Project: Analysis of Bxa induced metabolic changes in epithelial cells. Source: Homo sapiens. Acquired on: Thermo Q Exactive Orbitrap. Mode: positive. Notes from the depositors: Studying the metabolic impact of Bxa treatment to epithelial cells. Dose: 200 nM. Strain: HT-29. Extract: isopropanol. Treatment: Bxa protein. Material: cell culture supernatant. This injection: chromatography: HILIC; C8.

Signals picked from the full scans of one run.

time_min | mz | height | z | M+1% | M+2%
2.21 | 663.454 | 5.6e4 | - | - | -
2.22 | 235.133 | 3.2e4 | 1 | 20 | -
2.22 | 399.251 | 9.8e4 | 1 | 21 | -
2.22 | 394.353 | 6.3e4 | 1 | 23 | -
2.22 | 669.205 | 2.8e4 | 1 | 52 | -
2.22 | 158.154 | 2.1e4 | - | - | -
2.23 | 408.369 | 2.3e4 | 1 | 35 | -
2.23 | 380.337 | 6.0e4 | 1 | 23 | -
2.23 | 195.088 | 3.6e4 | - | - | -
2.23 | 363.311 | 2.4e4 | - | - | -
2.24 | 235.118 | 5.3e4 | 1 | 11 | -
2.24 | 345.202 | 4.0e4 | - | - | -
2.25 | 217.107 | 9.5e4 | 1 | 11 | -
2.25 | 280.118 | 4.6e4 | - | - | -
2.25 | 444.332 | 3.9e4 | - | - | -
2.25 | 409.180 | 3.5e4 | 1 | 25 | -
2.25 | 211.169 | 6.3e4 | - | - | -
2.25 | 258.207 | 6.1e4 | - | - | -
2.25 | 263.121 | 5.5e4 | - | - | -
2.25 | 256.227 | 3.4e4 | - | - | -
2.25 | 246.134 | 2.9e4 | - | - | -
2.25 | 272.222 | 2.7e4 | - | - | -
2.25 | 315.134 | 2.5e4 | - | - | -
2.25 | 173.081 | 2.2e4 | - | - | -
2.25 | 136.076 | 2.1e4 | - | - | -
2.26 | 242.212 | 1.7e5 | 1 | 14 | -
2.26 | 452.395 | 9.7e4 | 1 | 23 | -
2.26 | 273.254 | 5.7e4 | - | - | -
2.26 | 193.159 | 5.5e4 | - | - | -
2.26 | 128.107 | 3.5e4 | - | - | -
2.26 | 383.095 | 3.2e4 | - | - | -
2.26 | 175.148 | 3.1e4 | - | - | -
2.26 | 184.170 | 2.9e4 | - | - | -
2.26 | 254.212 | 2.4e4 | - | - | -
2.26 | 466.411 | 2.4e4 | - | - | -
2.26 | 303.217 | 2.0e4 | - | - | -
2.26 | 232.170 | 2.0e4 | - | - | -
2.26 | 708.512 | 2.0e4 | - | - | -
2.26 | 272.259 | 2.0e4 | - | - | -
2.26 | 532.932 | 2.0e4 | - | - | -
2.26 | 214.180 | 1.0e5 | 1 | 10 | -
2.26 | 289.249 | 3.9e4 | - | - | -
2.26 | 550.163 | 3.7e4 | 1 | 30 | -
2.26 | 573.238 | 2.2e4 | - | - | -
2.26 | 400.122 | 2.2e4 | - | - | -
2.27 | 353.117 | 1.9e5 | 1 | 17 | 5
2.27 | 731.102 | 5.6e4 | 1 | 45 | -
2.27 | 393.020 | 4.5e4 | 1 | 17 | -
2.27 | 301.118 | 4.0e4 | - | - | -
2.27 | 495.992 | 2.9e4 | - | - | -
2.27 | 343.188 | 2.4e4 | - | - | -
2.27 | 576.536 | 2.4e4 | 1 | 50 | -
2.27 | 393.202 | 2.3e4 | 1 | 30 | -
2.27 | 191.128 | 2.2e4 | - | - | -
2.27 | 214.107 | 2.0e4 | - | - | -
2.27 | 207.159 | 1.4e5 | 1 | 11 | 52
2.27 | 231.072 | 1.1e5 | 1 | 8 | -
2.27 | 548.504 | 9.0e4 | 1 | 41 | -
2.27 | 212.165 | 8.3e4 | 1 | 13 | -
2.27 | 188.067 | 7.6e4 | 1 | 20 | -
2.27 | 230.175 | 5.7e4 | - | - | -
2.27 | 200.164 | 4.9e4 | - | - | -
2.27 | 279.093 | 4.1e4 | - | - | -
2.27 | 156.040 | 3.8e4 | - | - | -
2.27 | 218.154 | 3.4e4 | - | - | -
2.27 | 199.046 | 2.4e4 | - | - | -
2.27 | 183.102 | 2.3e4 | - | - | -
2.27 | 391.285 | 2.0e4 | - | - | -
2.28 | 206.081 | 2.9e4 | - | - | -
2.28 | 753.084 | 2.3e4 | 1 | 45 | -
2.28 | 365.106 | 2.0e4 | - | - | -
2.29 | 424.364 | 1.3e5 | 1 | 25 | -
2.29 | 159.065 | 3.2e4 | - | - | -
2.30 | 186.149 | 2.4e4 | - | - | -
2.30 | 118.065 | 8.4e4 | - | - | -
2.30 | 323.106 | 4.8e4 | - | - | -
2.30 | 198.149 | 3.5e4 | - | - | -
2.30 | 252.087 | 2.7e4 | - | - | -
2.31 | 196.060 | 2.5e4 | - | - | -
2.31 | 232.118 | 2.2e4 | - | - | -
2.31 | 285.133 | 5.5e4 | 1 | 17 | -
2.31 | 172.043 | 2.0e4 | - | - | -
2.33 | 399.028 | 4.4e4 | 1 | 22 | -
2.33 | 296.128 | 2.5e4 | - | - | -
2.33 | 488.359 | 2.3e4 | 1 | 28 | -
2.35 | 172.133 | 3.5e4 | - | - | -
2.38 | 266.102 | 2.1e4 | - | - | -
2.38 | 287.114 | 2.4e4 | - | - | -
2.41 | 273.169 | 5.6e4 | 1 | 16 | -
2.41 | 91.054 | 1.6e5 | 1 | 7 | -
2.43 | 239.139 | 7.9e4 | - | - | -
2.43 | 170.118 | 3.4e4 | - | - | -
2.43 | 387.156 | 3.0e4 | 1 | 23 | -
2.43 | 216.063 | 3.0e4 | - | - | -
2.43 | 120.081 | 2.8e4 | - | - | -
2.45 | 289.080 | 2.9e4 | - | - | -
2.47 | 233.092 | 2.2e4 | - | - | -
2.49 | 177.074 | 2.0e4 | - | - | -
2.49 | 251.185 | 7.6e4 | - | - | -
2.50 | 176.071 | 1.6e5 | - | - | -
2.51 | 416.228 | 3.5e4 | 1 | 24 | -
2.51 | 643.226 | 4.5e4 | 1 | 48 | -
2.53 | 336.110 | 8.5e4 | 1 | 9 | -
2.53 | 468.390 | 6.7e4 | - | - | -
2.53 | 357.088 | 2.3e4 | - | - | -
2.53 | 355.076 | 2.6e4 | - | - | -
2.54 | 306.191 | 2.2e4 | - | - | -
2.57 | 120.044 | 1.5e5 | - | - | -
2.57 | 380.164 | 8.4e4 | - | - | -
2.57 | 130.050 | 4.3e4 | - | - | -
2.57 | 247.108 | 4.0e4 | 1 | 19 | -
2.57 | 337.102 | 2.2e4 | - | - | -
2.58 | 664.458 | 2.5e4 | - | - | -
2.58 | 681.484 | 2.1e4 | - | - | -
2.59 | 295.048 | 3.8e4 | - | - | -
2.59 | 194.048 | 2.5e4 | - | - | -
2.59 | 469.393 | 2.0e4 | - | - | -
2.60 | 144.048 | 3.7e4 | - | - | -
2.60 | 355.051 | 3.0e4 | - | - | -
2.60 | 355.053 | 2.5e4 | - | - | -
2.60 | 210.076 | 2.3e4 | - | - | -
2.61 | 193.143 | 7.2e4 | - | - | -
2.62 | 609.058 | 2.0e4 | - | - | -
2.62 | 223.027 | 4.4e4 | - | - | -
2.63 | 151.006 | 4.5e4 | - | - | -
2.63 | 218.102 | 3.8e4 | - | - | -
2.64 | 200.092 | 8.8e4 | 1 | 10 | -
2.65 | 680.481 | 4.5e4 | - | - | -
2.65 | 355.077 | 2.7e4 | - | - | -
2.66 | 142.123 | 2.7e4 | - | - | -
2.70 | 202.086 | 7.3e4 | - | - | -
2.70 | 127.050 | 4.1e4 | - | - | -
2.70 | 220.111 | 3.8e4 | - | - | -
2.71 | 259.189 | 8.3e4 | - | - | -
2.74 | 237.170 | 3.3e4 | - | - | -
2.75 | 422.110 | 5.0e4 | - | - | -
2.76 | 177.044 | 1.5e5 | - | - | -
2.76 | 307.111 | 6.5e4 | - | - | -
2.76 | 184.097 | 6.1e4 | - | - | -
2.77 | 289.073 | 3.2e4 | 1 | 14 | -
2.77 | 484.191 | 2.0e5 | - | - | -
2.77 | 150.058 | 2.2e4 | - | - | -
2.80 | 485.194 | 5.1e4 | - | - | -
2.80 | 309.127 | 4.9e4 | - | - | -
2.80 | 222.124 | 2.4e4 | - | - | -
2.81 | 363.194 | 1.9e5 | 1 | 16 | -
2.81 | 325.122 | 1.3e5 | - | - | -
2.81 | 245.118 | 9.2e4 | - | - | -
2.81 | 362.197 | 4.2e4 | 1 | 12 | 69
2.81 | 228.104 | 3.9e4 | - | - | -
2.81 | 247.118 | 3.6e4 | - | - | -
2.81 | 421.113 | 2.3e4 | - | - | -
2.82 | 326.125 | 2.2e4 | - | - | -
2.84 | 192.052 | 1.0e5 | - | - | -
2.84 | 220.111 | 6.6e4 | - | - | -
2.86 | 320.140 | 3.4e4 | - | - | -
2.88 | 220.123 | 7.6e4 | - | - | -
2.89 | 184.097 | 1.1e5 | 1 | 9 | -
2.90 | 447.215 | 1.5e5 | 1 | 21 | 3
2.90 | 324.092 | 1.4e5 | 1 | 7 | -
2.90 | 323.096 | 3.6e4 | - | - | -
2.90 | 272.130 | 2.4e4 | - | - | -
2.91 | 242.100 | 1.8e5 | 1 | 9 | -
2.91 | 90.055 | 9.5e4 | - | - | -
2.91 | 340.118 | 3.7e4 | 1 | 14 | -
2.92 | 177.043 | 1.7e5 | - | - | -
2.92 | 184.097 | 1.1e5 | - | - | -
2.92 | 446.219 | 3.4e4 | - | - | -
2.92 | 551.189 | 2.9e4 | - | - | -
2.93 | 179.041 | 1.7e5 | - | - | -
2.93 | 90.055 | 9.2e4 | - | - | -
2.93 | 220.124 | 1.0e5 | - | - | -
2.94 | 221.116 | 3.7e4 | - | - | -
2.94 | 179.128 | 2.3e4 | - | - | -
2.98 | 220.113 | 2.7e4 | - | - | -
3.01 | 158.027 | 6.0e4 | - | - | -
3.01 | 208.064 | 2.0e4 | - | - | -
3.02 | 146.081 | 8.1e4 | - | - | -
3.02 | 100.076 | 4.8e4 | - | - | -
3.03 | 177.044 | 1.6e5 | - | - | -
3.04 | 196.170 | 2.0e5 | - | - | -
3.07 | 418.554 | 2.3e4 | - | - | -
3.07 | 113.034 | 2.1e4 | - | - | -
3.08 | 146.081 | 1.9e5 | - | - | -
3.09 | 203.081 | 1.1e5 | - | - | -
3.09 | 321.091 | 2.7e4 | - | - | -
3.10 | 196.170 | 1.9e5 | - | - | -
3.10 | 177.044 | 1.7e5 | - | - | -
3.11 | 158.027 | 7.2e4 | 1 | 7 | -
3.13 | 364.122 | 2.0e4 | - | - | -
3.13 | 196.170 | 2.0e5 | - | - | -
3.14 | 419.553 | 2.4e4 | - | - | -
3.15 | 177.044 | 1.8e5 | - | - | -
3.15 | 266.104 | 4.3e4 | - | - | -
3.15 | 408.075 | 2.6e4 | - | - | -
3.15 | 192.052 | 8.7e4 | - | - | -
3.15 | 195.088 | 2.1e4 | - | - | -
3.16 | 223.154 | 5.3e4 | - | - | -
3.16 | 128.071 | 4.4e4 | - | - | -
3.17 | 250.988 | 1.3e5 | - | - | -
3.19 | 163.133 | 8.2e4 | - | - | -
3.19 | 160.076 | 4.9e4 | - | - | -
3.19 | 159.051 | 9.2e4 | - | - | -
3.20 | 192.052 | 9.2e4 | - | - | -
3.22 | 177.044 | 1.7e5 | - | - | -
3.22 | 160.076 | 9.3e4 | - | - | -
3.22 | 158.027 | 6.7e4 | - | - | -
3.24 | 159.051 | 1.0e5 | - | - | -
3.26 | 176.078 | 4.2e4 | - | - | -
3.27 | 159.051 | 1.1e5 | - | - | -
3.27 | 192.052 | 9.9e4 | 1 | 11 | -
3.28 | 115.095 | 1.8e5 | - | - | -
3.29 | 177.044 | 1.8e5 | - | - | -
3.29 | 160.076 | 1.1e5 | 1 | 13 | -
3.29 | 285.098 | 2.1e4 | - | - | -
3.30 | 159.051 | 1.0e5 | - | - | -
3.31 | 146.081 | 1.2e5 | - | - | -
3.31 | 227.175 | 2.0e4 | - | - | -
3.32 | 124.087 | 1.2e5 | - | - | -
3.33 | 158.027 | 6.7e4 | - | - | -
3.33 | 124.039 | 5.1e4 | - | - | -
3.34 | 165.112 | 2.5e4 | - | - | -
3.35 | 177.044 | 1.7e5 | - | - | -
3.35 | 147.931 | 5.1e4 | - | - | -
3.35 | 149.931 | 4.0e4 | - | - | -
3.35 | 188.958 | 2.9e4 | - | - | -
3.36 | 192.052 | 1.1e5 | - | - | -
3.36 | 190.957 | 2.8e4 | - | - | -
3.36 | 159.051 | 1.1e5 | 1 | 5 | -
3.36 | 116.045 | 2.9e4 | - | - | -
3.37 | 609.058 | 3.6e4 | 1 | 18 | -
3.39 | 114.093 | 2.1e4 | - | - | -
3.40 | 159.051 | 1.0e5 | - | - | -
3.42 | 412.106 | 5.9e4 | - | - | -
3.42 | 408.165 | 5.6e4 | 1 | 12 | -
3.42 | 411.110 | 5.5e4 | - | - | -
3.42 | 407.169 | 4.5e4 | - | - | -
3.42 | 306.139 | 2.8e4 | - | - | -
3.42 | 336.163 | 2.8e4 | - | - | -
3.42 | 511.143 | 2.5e4 | - | - | -
3.42 | 291.106 | 2.1e4 | - | - | -
3.43 | 307.136 | 2.1e5 | 1 | 6 | 16
3.44 | 209.153 | 2.6e4 | - | - | -
3.44 | 310.148 | 1.4e5 | - | - | -
3.44 | 414.122 | 1.1e5 | - | - | -
3.44 | 413.125 | 8.5e4 | - | - | -
3.44 | 293.121 | 5.2e4 | - | - | -
3.44 | 514.155 | 3.3e4 | 1 | 14 | -
3.44 | 410.181 | 2.8e4 | - | - | -
3.44 | 409.185 | 2.6e4 | - | - | -
3.44 | 292.125 | 2.5e4 | - | - | -
3.44 | 412.129 | 2.2e4 | - | - | -
3.46 | 250.988 | 1.2e5 | - | - | -
3.46 | 192.052 | 1.2e5 | - | - | -
3.46 | 309.151 | 6.8e4 | - | - | -
3.46 | 513.159 | 2.8e4 | - | - | -
3.46 | 158.081 | 2.1e4 | - | - | -
3.47 | 335.106 | 3.7e4 | - | - | -
3.48 | 211.071 | 3.5e4 | - | - | -
3.49 | 247.093 | 4.9e4 | - | - | -
3.49 | 115.050 | 3.3e4 | - | - | -
3.50 | 177.044 | 1.9e5 | - | - | -
3.53 | 137.046 | 2.0e5 | 1 | 5 | -
3.54 | 211.189 | 1.5e5 | 1 | 10 | -
3.59 | 210.114 | 1.0e5 | - | - | -
3.59 | 193.088 | 7.9e4 | 1 | 6 | -
3.59 | 181.038 | 7.5e4 | - | - | -
3.60 | 80.049 | 5.1e4 | - | - | -
3.61 | 209.118 | 2.6e4 | - | - | -
3.63 | 124.052 | 8.8e4 | 1 | 8 | -
3.63 | 123.057 | 1.1e5 | - | - | -
3.63 | 207.102 | 2.3e4 | - | - | -
3.64 | 285.083 | 5.5e4 | - | - | -
3.64 | 208.099 | 9.2e4 | 1 | 9 | -
3.65 | 153.041 | 1.4e5 | - | - | -
3.66 | 114.091 | 1.1e5 | - | - | -
3.67 | 192.052 | 1.0e5 | - | - | -
3.67 | 312.073 | 2.2e4 | - | - | -
3.68 | 314.088 | 2.0e5 | - | - | -
3.68 | 153.041 | 1.3e5 | - | - | -
3.68 | 313.092 | 1.1e5 | - | - | -
3.73 | 192.052 | 1.1e5 | - | - | -
3.73 | 548.504 | 3.6e4 | 1 | 38 | -
3.76 | 209.138 | 4.4e4 | - | - | -
3.76 | 89.060 | 4.3e4 | - | - | -
3.79 | 168.123 | 5.7e4 | - | - | -
3.80 | 313.105 | 3.8e4 | - | - | -
3.80 | 173.078 | 6.2e4 | - | - | -
3.80 | 246.114 | 2.0e4 | - | - | -
3.82 | 192.052 | 1.0e5 | - | - | -
3.82 | 158.027 | 6.3e4 | - | - | -
3.83 | 402.105 | 2.4e4 | - | - | -
3.86 | 184.986 | 2.1e4 | - | - | -
3.86 | 133.086 | 2.1e4 | - | - | -
3.87 | 482.406 | 1.1e5 | 1 | 29 | -
3.87 | 496.421 | 4.6e4 | - | - | -
3.88 | 146.060 | 2.9e4 | - | - | -
3.88 | 433.315 | 2.3e4 | - | - | -
3.89 | 688.219 | 5.5e4 | 1 | 12 | -
3.90 | 669.205 | 2.3e4 | 1 | 40 | -
3.90 | 250.094 | 2.1e4 | - | - | -
3.91 | 687.216 | 1.4e5 | - | - | -
3.92 | 468.390 | 5.5e4 | 1 | 29 | -
3.93 | 530.187 | 2.7e4 | - | - | -
3.95 | 295.119 | 3.6e4 | - | - | -
3.95 | 192.052 | 9.0e4 | - | - | -
3.96 | 296.115 | 1.4e5 | - | - | -
3.96 | 545.207 | 2.5e4 | - | - | -
3.96 | 121.040 | 2.3e4 | - | - | -
3.96 | 139.050 | 2.2e4 | - | - | -
3.97 | 432.311 | 8.9e4 | - | - | -
3.97 | 414.301 | 6.1e4 | 1 | 32 | -
3.97 | 166.097 | 2.3e4 | - | - | -
3.97 | 451.325 | 2.5e4 | - | - | -
3.98 | 660.064 | 5.1e4 | - | - | -
3.99 | 603.067 | 4.2e4 | - | - | -
3.99 | 605.064 | 7.4e4 | - | - | -
3.99 | 662.061 | 3.4e4 | - | - | -
4.00 | 450.322 | 7.0e4 | - | - | -
4.00 | 158.027 | 6.3e4 | - | - | -
4.01 | 544.175 | 6.2e4 | - | - | -
4.01 | 609.058 | 4.7e4 | - | - | -
4.02 | 196.170 | 1.7e5 | - | - | -
4.02 | 540.448 | 4.4e4 | - | - | -
4.04 | 393.051 | 1.6e5 | - | - | -
4.04 | 158.027 | 6.3e4 | - | - | -
4.05 | 391.054 | 1.7e5 | - | - | -
4.05 | 607.061 | 7.3e4 | - | - | -
4.05 | 658.067 | 4.6e4 | - | - | -
4.05 | 418.554 | 4.0e4 | - | - | -
4.06 | 246.080 | 3.3e4 | - | - | -
4.07 | 526.432 | 1.2e5 | 1 | 30 | 7
4.07 | 158.081 | 6.4e4 | - | - | -
4.07 | 369.112 | 4.2e4 | - | - | -
4.07 | 656.070 | 2.8e4 | - | - | -
4.08 | 417.556 | 2.9e4 | - | - | -
4.09 | 155.045 | 2.8e4 | - | - | -
4.09 | 179.045 | 2.7e4 | - | - | -
4.10 | 389.057 | 7.1e4 | - | - | -
4.10 | 209.056 | 9.4e4 | - | - | -
4.11 | 501.055 | 1.4e5 | - | - | -
4.11 | 302.071 | 1.3e5 | - | - | -
4.11 | 512.416 | 6.5e4 | - | - | -
4.11 | 472.556 | 3.0e4 | - | - | -
4.11 | 490.121 | 2.5e4 | - | - | -
4.11 | 395.048 | 8.1e4 | - | - | -
4.13 | 380.049 | 2.1e4 | - | - | -
4.13 | 88.064 | 3.3e4 | - | - | -
4.14 | 217.105 | 5.6e4 | - | - | -
4.14 | 473.554 | 2.5e4 | - | - | -
4.15 | 301.075 | 3.1e4 | - | - | -
4.16 | 196.126 | 5.4e4 | - | - | -
4.16 | 471.557 | 3.5e4 | - | - | -
4.17 | 397.045 | 2.9e4 | - | - | -
4.17 | 176.071 | 1.3e5 | - | - | -
4.17 | 550.064 | 9.4e4 | - | - | -
4.17 | 584.474 | 3.3e4 | - | - | -
4.17 | 363.554 | 3.0e4 | - | - | -
4.18 | 558.052 | 2.1e4 | - | - | -
4.18 | 606.063 | 3.2e4 | - | - | -
4.19 | 163.133 | 7.6e4 | - | - | -
4.19 | 571.462 | 3.1e4 | - | - | -
4.19 | 723.053 | 2.0e4 | - | - | -
4.19 | 386.147 | 8.8e4 | 1 | 13 | -
4.19 | 710.071 | 6.0e4 | - | - | -
4.19 | 133.086 | 2.1e4 | - | - | -
4.21 | 549.065 | 2.3e4 | - | - | -
4.22 | 177.074 | 4.2e4 | - | - | -
4.22 | 380.164 | 4.1e4 | 1 | 21 | -
4.22 | 349.086 | 3.7e4 | 1 | 17 | -
4.22 | 114.037 | 3.3e4 | - | - | -
4.22 | 505.049 | 2.7e4 | - | - | -
4.22 | 289.101 | 2.4e4 | - | - | -
4.23 | 328.141 | 3.2e4 | - | - | -
4.24 | 707.076 | 1.4e5 | - | - | -
4.24 | 570.458 | 9.1e4 | - | - | -
4.24 | 503.052 | 6.8e4 | - | - | -
4.24 | 79.008 | 2.8e4 | - | - | -
4.24 | 385.151 | 2.3e4 | - | - | -
4.25 | 497.061 | 1.5e5 | - | - | -
4.25 | 448.051 | 1.4e5 | - | - | -
4.25 | 79.229 | 3.4e4 | - | - | -
4.25 | 79.451 | 2.5e4 | - | - | -
4.25 | 158.027 | 7.0e4 | - | - | -
4.26 | 169.036 | 1.7e5 | 1 | 6 | -
4.26 | 495.064 | 5.1e4 | - | - | -
4.26 | 444.057 | 1.9e5 | - | - | -
4.26 | 553.059 | 1.8e5 | - | - | -
4.26 | 556.055 | 6.7e4 | - | - | -
4.26 | 552.560 | 2.0e4 | - | - | -
4.27 | 442.060 | 6.7e4 | - | - | -
4.27 | 344.042 | 5.8e4 | - | - | -
4.27 | 556.442 | 5.7e4 | - | - | -
4.27 | 450.048 | 5.3e4 | - | - | -
4.27 | 79.230 | 2.5e4 | - | - | -
4.27 | 721.056 | 7.7e4 | - | - | -
4.27 | 628.500 | 2.5e4 | - | - | -
4.28 | 289.041 | 1.1e5 | - | - | -
4.28 | 158.027 | 7.8e4 | - | - | -
4.28 | 296.135 | 2.4e4 | - | - | -
